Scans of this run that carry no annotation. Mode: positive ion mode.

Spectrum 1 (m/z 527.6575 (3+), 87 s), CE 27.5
ProductMz: 1304.8173,739.6287,1509.9324,554.6248,467.7030,382.9895,462.1862,261.8281,227.2676,147.8520,228.8877,135.0553,109.2858,135.3584,137.0700,117.7129,110.8091
intensity: 999,874,819,812,727,725,662,634,533,509,502,441,424,409,404,390,354

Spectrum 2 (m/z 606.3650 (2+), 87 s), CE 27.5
ProductMz: 89.0599,133.0864,87.0444,91.9517,1048.6217,327.0574,648.6655,681.6994,765.2623,603.8412,96.8743,204.0735,686.4609,591.3024,248.8814,210.2727,95.8575,134.9855,111.9670
intensity: 999,556,464,318,153,134,120,117,117,111,108,107,105,102,102,100,98,96,96

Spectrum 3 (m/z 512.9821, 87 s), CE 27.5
ProductMz: 57.0179,477.1877,91.9491,91.9550,198.1210
intensity: 999,817,742,592,360

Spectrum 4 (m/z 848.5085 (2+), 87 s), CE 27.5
ProductMz: 133.0865,1657.9117,1656.9088,177.1122,1655.9235,1658.9301,175.0975,221.1389,327.2036,137.0606,131.0705,177.0997,155.0714,153.0549,295.3203,288.9579,184.1021,134.0908,199.0970,147.6851
intensity: 999,637,598,358,150,120,91,81,74,73,65,62,57,56,53,52,51,41,41,39

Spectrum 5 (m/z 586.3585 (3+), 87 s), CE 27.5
ProductMz: 133.0860,579.8644,293.7255,265.1328,204.6322,184.9044,176.8822,202.2383,151.4203
intensity: 999,617,491,437,423,392,338,330,309

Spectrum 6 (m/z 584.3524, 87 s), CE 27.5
ProductMz: 89.0599,91.9529,133.0867,201.1586,178.8395,76.9089
intensity: 999,682,592,205,201,165

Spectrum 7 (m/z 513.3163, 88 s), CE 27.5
ProductMz: 91.9525,477.1902,57.0177,468.1053,60.0340
intensity: 999,674,484,255,190

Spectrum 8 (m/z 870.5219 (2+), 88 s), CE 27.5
ProductMz: 133.0864,1701.9457,1700.9307,177.1123,1723.2279,137.0601,199.0974,425.5816,261.8707,316.8455,357.6660,131.0700,211.8980,182.3870,129.4898,132.9298
intensity: 999,630,478,327,115,92,89,85,84,77,75,75,70,55,50,45

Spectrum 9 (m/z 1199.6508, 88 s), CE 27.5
ProductMz: 1199.6650,91.9507,635.8831,500.9454,557.3003,301.9325,392.7637,391.8518
intensity: 999,416,92,90,75,72,72,70

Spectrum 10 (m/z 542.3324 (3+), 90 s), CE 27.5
ProductMz: 1134.0013,770.1539,505.5804,856.3016,248.4442,227.6837,228.7311,236.7307,209.3118,190.8464,213.3102,176.4554,151.3800,178.5111
intensity: 999,955,922,884,846,800,714,670,656,651,623,615,570,541

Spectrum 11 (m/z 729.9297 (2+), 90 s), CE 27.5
ProductMz: 133.0864,1420.8041,177.1130,1419.7987,239.1491,155.0706,111.0446,131.0706,113.0605,283.1754,195.1236,243.1245,175.0968,894.3014,137.0593,960.5982,763.6490,416.6581,311.4697,102.1631,185.5353,204.6832
intensity: 999,370,248,192,108,100,92,89,72,68,58,53,49,47,45,43,41,41,36,35,33,32

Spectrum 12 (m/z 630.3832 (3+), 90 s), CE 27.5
ProductMz: 133.0860,1277.2964,442.8299,478.5766,279.3998,375.7971,145.5363,183.4325,177.1124,163.7071
intensity: 999,636,439,406,382,381,345,308,304,275

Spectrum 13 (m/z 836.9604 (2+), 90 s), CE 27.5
ProductMz: 133.0858,1566.8110,1142.0515,518.7318,407.3842,333.7265,549.5328,477.6748,494.6301,177.1124,229.3441,215.3022,205.9205,131.0702,207.5358,132.5707,209.0641,127.6778,129.8021
intensity: 999,445,400,375,367,363,351,345,326,326,282,279,278,276,264,235,231,213,191

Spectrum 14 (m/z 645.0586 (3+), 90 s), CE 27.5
ProductMz: 353.0277,133.0860,1803.4954,359.4018,1184.0612,1388.3867,892.0351,1063.4268,792.2662,598.0576,299.1483,301.2498,332.2874,214.0674,181.5769
intensity: 999,101,68,67,66,62,59,57,57,54,50,50,46,46,36

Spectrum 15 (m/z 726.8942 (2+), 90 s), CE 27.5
ProductMz: 133.0865,353.0370,1215.6243,1259.6495,177.1129,1171.6091,639.9770,933.4609,365.1577,637.0345,593.0544,541.2677,280.2805,539.5275,214.7046,519.2664,225.6414,260.9216,192.6415,110.6169
intensity: 999,525,458,442,345,249,244,244,233,220,211,202,194,194,185,184,175,169,168,156

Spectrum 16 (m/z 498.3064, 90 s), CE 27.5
ProductMz: 91.9518,184.0744,337.2517,355.3866,406.8129
intensity: 999,367,292,255,241

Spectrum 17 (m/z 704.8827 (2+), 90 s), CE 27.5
ProductMz: 133.0868,412.9710,315.0815,497.2405,554.5723,177.1128,121.5733,145.6000,125.7339
intensity: 999,845,786,426,382,364,340,313,308

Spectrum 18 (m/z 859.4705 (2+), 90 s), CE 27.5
ProductMz: 133.0860,1391.7363,1348.3541,644.1049,707.2698,1020.9111,472.3859,345.9485,404.6165,483.6927,329.3636,261.7537,158.9811,123.9675,156.4433,132.0071
intensity: 999,741,733,700,680,636,590,530,505,464,449,440,341,323,316,266

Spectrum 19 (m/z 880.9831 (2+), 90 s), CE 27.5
ProductMz: 133.0860,924.6880,685.5581,177.1125,397.5330,149.5615,168.6372,142.8973
intensity: 999,808,756,717,629,513,452,422

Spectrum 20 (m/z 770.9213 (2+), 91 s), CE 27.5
ProductMz: 133.0862,1303.6475,854.9634,111.8276,180.4410
intensity: 999,487,375,345,328

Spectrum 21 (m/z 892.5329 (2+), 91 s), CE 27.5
ProductMz: 133.0865,177.1124,1584.0403,1072.1122,1107.4919,915.5504,480.0197,193.9824,212.5534,133.0939
intensity: 999,440,331,325,284,283,215,189,164,127

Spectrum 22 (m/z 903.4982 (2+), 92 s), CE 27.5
ProductMz: 133.0863,693.4583,461.1637,383.2896,533.0574,228.8985,347.2103,185.3743,206.8610,181.5163,160.7280,132.8543,149.5679
intensity: 999,691,689,615,606,562,545,521,467,462,412,383,375

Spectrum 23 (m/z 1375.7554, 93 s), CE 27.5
ProductMz: 1331.7278,1177.5892,436.2291,342.0758,113.0890,174.1863,261.0814
intensity: 999,902,861,813,751,735,697

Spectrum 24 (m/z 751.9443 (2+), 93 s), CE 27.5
ProductMz: 133.0865,177.1126,1464.8009,209.1175,113.0607,1074.5361,1067.3613,922.3464,641.8843,155.0709,312.4348,124.0739,278.2123,128.3348
intensity: 999,238,226,152,131,125,123,113,111,108,95,89,86,79

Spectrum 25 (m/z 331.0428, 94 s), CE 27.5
ProductMz: 287.0559,243.0660,305.0667,225.0548,331.0463,269.0447,266.0825,310.0714,261.0776,56.9653,199.0754,201.0560
intensity: 999,765,407,380,372,328,206,195,182,108,85,63

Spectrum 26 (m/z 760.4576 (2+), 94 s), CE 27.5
ProductMz: 133.0863,177.1130,860.2161,131.0709,111.0452,341.6421,134.4878,131.6034,112.2518,135.8929
intensity: 999,332,110,105,95,88,87,83,83,82

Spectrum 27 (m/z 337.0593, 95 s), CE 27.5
ProductMz: 337.0629,204.0249,279.0572,247.0669,203.0782,132.0037,233.0523,217.0569,91.9515,221.0887,138.0534,101.9756,178.0096,261.0477,319.2440,175.0461,146.0202,291.0385,221.0540,61.9156,60.0211
intensity: 999,235,138,113,109,67,64,49,49,43,40,25,24,23,23,23,23,19,17,16,15

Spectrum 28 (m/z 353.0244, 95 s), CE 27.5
ProductMz: 309.0398,265.0486,91.9507,225.1111,283.0579,281.0450,138.9187,134.9535
intensity: 999,567,505,281,261,255,217,214

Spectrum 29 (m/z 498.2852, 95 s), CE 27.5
ProductMz: 91.9526,274.0929,166.0156,184.0743,91.9477,313.8882
intensity: 999,539,537,514,500,483

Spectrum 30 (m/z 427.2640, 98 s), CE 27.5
ProductMz: 427.2684,427.1449
intensity: 999,8

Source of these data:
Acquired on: Thermo Q Exactive Orbitrap
This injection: run type: pooled QC; material: Blood (plasma); chromatography: Reversed phase; Thermo Acclaim C30 (150 x 2.1mm,3um)
Study: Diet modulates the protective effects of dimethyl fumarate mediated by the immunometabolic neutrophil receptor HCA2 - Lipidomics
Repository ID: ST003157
